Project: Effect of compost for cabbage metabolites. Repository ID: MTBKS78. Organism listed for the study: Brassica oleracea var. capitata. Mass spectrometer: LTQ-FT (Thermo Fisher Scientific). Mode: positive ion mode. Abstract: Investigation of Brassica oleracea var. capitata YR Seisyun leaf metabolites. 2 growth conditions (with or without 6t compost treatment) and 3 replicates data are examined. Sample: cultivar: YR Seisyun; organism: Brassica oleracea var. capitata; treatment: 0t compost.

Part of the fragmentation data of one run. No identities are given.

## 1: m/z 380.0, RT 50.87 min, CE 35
# peak_mz	Abund
311.9	100

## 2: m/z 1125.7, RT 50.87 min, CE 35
# peak_mz	Abund
995.6	6
996.7	5
1038.7	3
1066.6	100
1067.6	75
1106.7	21
1107.7	20

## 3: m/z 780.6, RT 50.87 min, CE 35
# peak_mz	Abund
281.2	47
284.4	27
391.4	21
500.4	91
502.3	100
518.4	62
520.5	82
532.4	19
548.0	43
551.6	24
552.5	44
597.5	61
603.4	24
646.4	34
650.6	23
663.4	26
665.0	39
667.5	28
668.6	49
697.3	21
744.4	66
762.3	82

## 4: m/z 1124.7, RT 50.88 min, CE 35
# peak_mz	Abund
995.6	6
1038.7	5
1065.6	40
1066.7	100
1096.6	4
1105.6	8
1106.7	25

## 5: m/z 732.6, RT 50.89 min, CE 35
# peak_mz	Abund
453.2	25
454.3	34
519.3	20
520.5	52
552.6	11
570.5	100
658.2	3
714.4	8

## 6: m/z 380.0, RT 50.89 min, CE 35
# peak_mz	Abund
312.0	100

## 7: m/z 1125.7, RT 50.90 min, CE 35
# peak_mz	Abund
995.7	8
996.7	4
1038.7	4
1066.1	20
1066.7	100
1067.6	69
1096.7	5
1106.7	27
1107.7	19

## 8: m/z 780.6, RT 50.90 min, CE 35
# peak_mz	Abund
300.3	26
301.1	23
309.0	24
365.3	24
425.2	31
499.9	30
500.6	54
502.4	100
507.2	37
518.3	26
526.3	23
527.2	27
580.5	42
582.0	24
586.7	37
639.1	54
663.5	38
668.2	76
697.4	24
744.3	29
762.1	98
762.8	46

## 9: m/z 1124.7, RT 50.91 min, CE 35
# peak_mz	Abund
994.6	8
995.6	5
1037.6	3
1038.7	4
1065.7	100
1066.7	81
1095.6	3
1096.7	3
1105.6	22
1106.7	21

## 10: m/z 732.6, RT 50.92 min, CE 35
# peak_mz	Abund
453.3	34
454.3	42
519.3	20
520.3	60
552.5	9
570.4	100
612.2	3
714.3	12

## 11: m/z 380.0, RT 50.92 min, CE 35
# peak_mz	Abund
311.9	100

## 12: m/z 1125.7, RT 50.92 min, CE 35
# peak_mz	Abund
995.6	6
996.6	6
1038.6	3
1039.6	3
1066.6	100
1067.6	84
1096.8	4
1097.8	3
1106.7	22
1107.7	22

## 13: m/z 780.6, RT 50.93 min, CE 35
# peak_mz	Abund
356.4	23
358.3	19
369.1	22
399.2	18
481.0	24
500.4	64
518.2	17
520.3	100
540.4	28
572.6	44
644.6	23
661.4	26
668.5	29
680.7	21
697.6	34
703.2	31
721.3	15
722.5	40
745.3	29
749.7	17
761.5	18
762.6	17

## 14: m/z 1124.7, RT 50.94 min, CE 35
# peak_mz	Abund
994.5	7
995.7	7
1037.6	3
1038.7	5
1065.6	81
1066.6	100
1096.6	3
1105.6	18
1106.6	24

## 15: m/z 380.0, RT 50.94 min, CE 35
# peak_mz	Abund
312.0	100

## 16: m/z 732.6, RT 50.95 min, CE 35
# peak_mz	Abund
425.3	3
453.3	58
454.3	48
455.4	6
519.3	29
520.4	85
521.4	4
552.4	13
570.3	100
645.8	4
714.6	16

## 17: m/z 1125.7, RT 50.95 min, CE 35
# peak_mz	Abund
995.6	6
996.7	7
1038.8	3
1039.6	4
1066.6	100
1067.7	95
1096.6	4
1106.6	22
1107.7	24

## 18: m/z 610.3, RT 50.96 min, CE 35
# peak_mz	Abund
195.1	15
236.2	6
365.2	12
366.2	4
368.2	9
397.3	100
398.3	24
436.2	12
437.3	3
448.2	97
449.3	24
577.3	24
578.4	10
592.2	4

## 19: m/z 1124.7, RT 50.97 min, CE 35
# peak_mz	Abund
994.6	7
995.6	6
1037.7	3
1038.7	4
1065.7	100
1066.7	100
1095.6	3
1096.6	4
1105.6	21
1106.6	24

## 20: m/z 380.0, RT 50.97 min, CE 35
# peak_mz	Abund
312.0	100

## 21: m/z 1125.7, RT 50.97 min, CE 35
# peak_mz	Abund
995.7	7
996.7	3
1066.6	100
1067.6	52
1096.6	4
1106.6	23
1107.7	13

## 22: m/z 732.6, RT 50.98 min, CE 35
# peak_mz	Abund
453.2	53
454.3	84
455.4	3
480.1	4
519.3	40
520.4	100
521.5	7
552.5	20
570.4	94
576.7	3
595.7	6
611.2	8
620.5	7
622.3	4
644.5	6
696.8	6
714.5	16

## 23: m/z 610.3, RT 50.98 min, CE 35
# peak_mz	Abund
195.1	15
236.2	8
365.2	10
366.3	4
368.1	13
397.2	100
398.3	26
434.2	3
436.1	13
448.2	98
449.2	23
577.3	21
578.4	9
592.3	4

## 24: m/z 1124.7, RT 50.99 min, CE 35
# peak_mz	Abund
994.6	5
995.6	6
1037.7	3
1038.7	4
1065.7	83
1066.7	100
1096.7	3
1105.8	23
1106.7	22

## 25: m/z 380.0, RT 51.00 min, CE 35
# peak_mz	Abund
311.2	9
311.9	100

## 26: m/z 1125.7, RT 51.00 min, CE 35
# peak_mz	Abund
995.6	7
996.7	6
1038.6	4
1066.6	100
1067.6	92
1096.6	3
1097.7	4
1106.6	20
1107.7	26

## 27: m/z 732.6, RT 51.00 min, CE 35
# peak_mz	Abund
235.4	4
453.3	65
454.3	60
516.2	3
519.3	27
520.3	75
521.5	8
552.6	13
570.3	100
611.4	6
612.4	4
617.9	3
620.7	5
622.4	9
653.4	4
673.1	3
694.8	4
714.2	6
715.1	5

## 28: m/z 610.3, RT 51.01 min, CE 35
# peak_mz	Abund
195.2	16
236.2	7
365.3	11
366.3	5
368.1	10
369.2	3
397.3	92
398.3	31
436.1	13
437.2	4
448.2	100
449.2	32
577.3	19
578.4	10
592.2	4

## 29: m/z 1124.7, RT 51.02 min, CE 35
# peak_mz	Abund
994.6	8
995.6	6
1038.6	4
1065.7	100
1066.6	93
1095.6	4
1105.6	21
1106.7	24

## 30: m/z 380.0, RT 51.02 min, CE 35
# peak_mz	Abund
312.0	100

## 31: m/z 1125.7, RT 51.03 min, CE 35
# peak_mz	Abund
995.7	6
996.7	4
1038.6	4
1065.9	10
1066.6	100
1067.6	72
1096.6	4
1106.6	26
1107.6	19

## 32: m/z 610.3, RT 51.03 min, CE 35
# peak_mz	Abund
195.1	14
236.2	6
365.2	11
366.2	4
368.2	11
397.2	98
398.3	26
436.1	13
448.2	100
449.3	26
577.3	23
578.3	8

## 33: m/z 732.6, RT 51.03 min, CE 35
# peak_mz	Abund
407.3	4
453.2	40
454.3	54
478.4	3
519.3	31
520.4	59
521.3	7
529.3	5
552.6	6
570.5	100
591.6	5
607.3	3
612.2	7
620.3	5
622.4	8
652.7	3
653.4	4
670.8	4
714.6	26
715.5	6

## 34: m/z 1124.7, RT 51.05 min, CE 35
# peak_mz	Abund
863.5	3
994.7	8
995.7	6
1038.7	4
1065.7	92
1066.7	100
1095.6	4
1096.7	3
1105.7	23
1106.7	28

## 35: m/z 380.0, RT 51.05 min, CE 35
# peak_mz	Abund
311.9	100

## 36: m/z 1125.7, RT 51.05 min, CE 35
# peak_mz	Abund
995.7	6
996.7	7
1038.7	3
1039.6	3
1066.6	100
1067.7	97
1096.7	4
1097.6	4
1106.6	23
1107.6	28

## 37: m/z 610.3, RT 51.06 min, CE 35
# peak_mz	Abund
195.1	15
236.1	7
365.3	12
366.3	4
368.2	10
397.3	99
398.3	29
436.1	14
437.3	4
448.2	100
449.3	25
577.3	23
578.3	9
592.3	3

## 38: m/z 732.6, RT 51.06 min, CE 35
# peak_mz	Abund
242.9	3
289.3	5
319.0	4
331.5	3
441.7	5
453.3	38
454.3	51
502.8	4
519.3	15
520.4	30
521.3	7
552.5	7
561.6	4
570.5	100
581.4	4
591.5	4
612.4	5
622.4	7
655.9	4
658.6	5
714.6	14
715.4	9

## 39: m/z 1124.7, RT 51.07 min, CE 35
# peak_mz	Abund
994.6	8
995.7	7
1037.9	3
1038.7	4
1065.7	71
1066.6	100
1096.7	4
1105.8	16
1106.7	23

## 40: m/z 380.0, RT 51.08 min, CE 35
# peak_mz	Abund
311.9	100

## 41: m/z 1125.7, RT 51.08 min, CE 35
# peak_mz	Abund
995.7	6
996.6	4
1038.8	3
1066.6	100
1067.6	60
1096.6	4
1106.7	22
1107.7	17

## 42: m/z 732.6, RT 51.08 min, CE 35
# peak_mz	Abund
318.4	5
453.4	26
454.4	22
506.3	7
519.3	22
520.4	43
552.2	5
552.9	5
570.4	100
575.3	6
611.6	3
620.4	5
622.2	11
675.6	6
713.3	5
714.5	12
715.3	7

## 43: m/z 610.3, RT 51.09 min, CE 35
# peak_mz	Abund
195.1	16
236.2	7
365.2	9
366.3	6
368.3	9
397.3	99
398.3	33
436.2	14
437.3	4
448.2	100
449.3	30
577.3	24
578.4	13
591.2	3
592.2	4

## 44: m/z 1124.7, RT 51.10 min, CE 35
# peak_mz	Abund
994.6	8
995.6	7
1037.7	4
1038.7	3
1065.7	98
1066.6	100
1095.6	4
1096.7	3
1105.7	23
1106.6	25

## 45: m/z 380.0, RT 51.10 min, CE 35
# peak_mz	Abund
311.9	100

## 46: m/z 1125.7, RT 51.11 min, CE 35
# peak_mz	Abund
995.1	3
995.8	4
996.6	5
1038.5	4
1039.7	3
1066.6	100
1067.7	70
1096.6	3
1106.7	21
1107.7	19

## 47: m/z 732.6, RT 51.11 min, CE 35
# peak_mz	Abund
453.3	6
454.4	9
519.3	4
520.2	6
551.9	4
552.6	7
570.4	100
612.3	9
622.3	4
714.6	8

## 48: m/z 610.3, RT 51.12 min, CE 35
# peak_mz	Abund
195.1	15
236.1	8
365.2	13
366.3	6
368.2	11
369.2	3
397.3	95
398.2	28
434.2	3
436.1	15
437.2	3
448.2	100
449.3	26
577.3	22
578.3	10

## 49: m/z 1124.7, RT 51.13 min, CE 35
# peak_mz	Abund
994.5	4
995.6	8
1038.6	4
1065.7	68
1066.7	100
1096.7	4
1105.7	16
1106.6	24

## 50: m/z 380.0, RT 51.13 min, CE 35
# peak_mz	Abund
311.9	100

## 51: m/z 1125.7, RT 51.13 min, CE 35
# peak_mz	Abund
995.7	6
1066.6	100
1067.7	41
1096.6	3
1106.7	22
1107.7	11

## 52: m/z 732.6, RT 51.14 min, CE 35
# peak_mz	Abund
453.4	9
454.3	10
519.3	5
520.4	9
552.4	8
570.4	100
612.4	3
622.4	4
653.3	4
714.3	8

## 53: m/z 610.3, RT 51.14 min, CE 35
# peak_mz	Abund
195.0	14
236.2	8
365.2	12
366.3	5
368.2	11
369.1	4
397.2	92
398.2	28
436.2	13
437.2	4
448.2	100
449.2	30
577.3	21
578.3	10
592.2	4

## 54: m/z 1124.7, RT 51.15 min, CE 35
# peak_mz	Abund
994.6	4
995.6	7
1038.7	4
1065.6	53
1066.6	100
1096.7	3
1105.7	11
1106.6	25

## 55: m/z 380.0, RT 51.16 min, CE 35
# peak_mz	Abund
311.9	100

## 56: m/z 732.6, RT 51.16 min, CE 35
# peak_mz	Abund
453.4	4
454.3	4
520.4	4
552.6	14
570.4	100
704.4	3
714.6	4
715.2	4

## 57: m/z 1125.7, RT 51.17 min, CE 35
# peak_mz	Abund
995.6	8
996.6	5
1038.7	3
1065.9	14
1066.7	100
1067.6	62
1096.6	5
1106.6	27
1107.6	18

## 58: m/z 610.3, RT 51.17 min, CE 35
# peak_mz	Abund
195.2	15
236.2	7
365.3	13
366.4	4
368.2	10
397.3	100
398.3	24
436.1	15
448.3	98
449.3	24
577.3	22
578.3	8
592.2	4

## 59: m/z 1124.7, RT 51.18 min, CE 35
# peak_mz	Abund
994.6	7
995.6	7
1038.7	4
1065.7	77
1066.7	100
1095.7	4
1096.7	4
1105.6	18
1106.6	26

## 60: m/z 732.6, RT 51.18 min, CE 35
# peak_mz	Abund
454.4	3
552.4	8
570.5	100
714.6	9

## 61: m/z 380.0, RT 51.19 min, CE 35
# peak_mz	Abund
312.0	100

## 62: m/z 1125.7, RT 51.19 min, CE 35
# peak_mz	Abund
995.6	6
996.6	6
1038.6	3
1039.6	3
1066.7	100
1067.6	83
1096.7	4
1097.7	3
1106.7	19
1107.7	20

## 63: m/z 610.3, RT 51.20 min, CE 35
# peak_mz	Abund
195.1	15
236.2	7
365.3	14
366.2	4
368.2	9
397.3	100
398.4	26
436.2	14
437.2	3
448.2	98
449.2	25
577.3	24
578.3	9
592.3	4
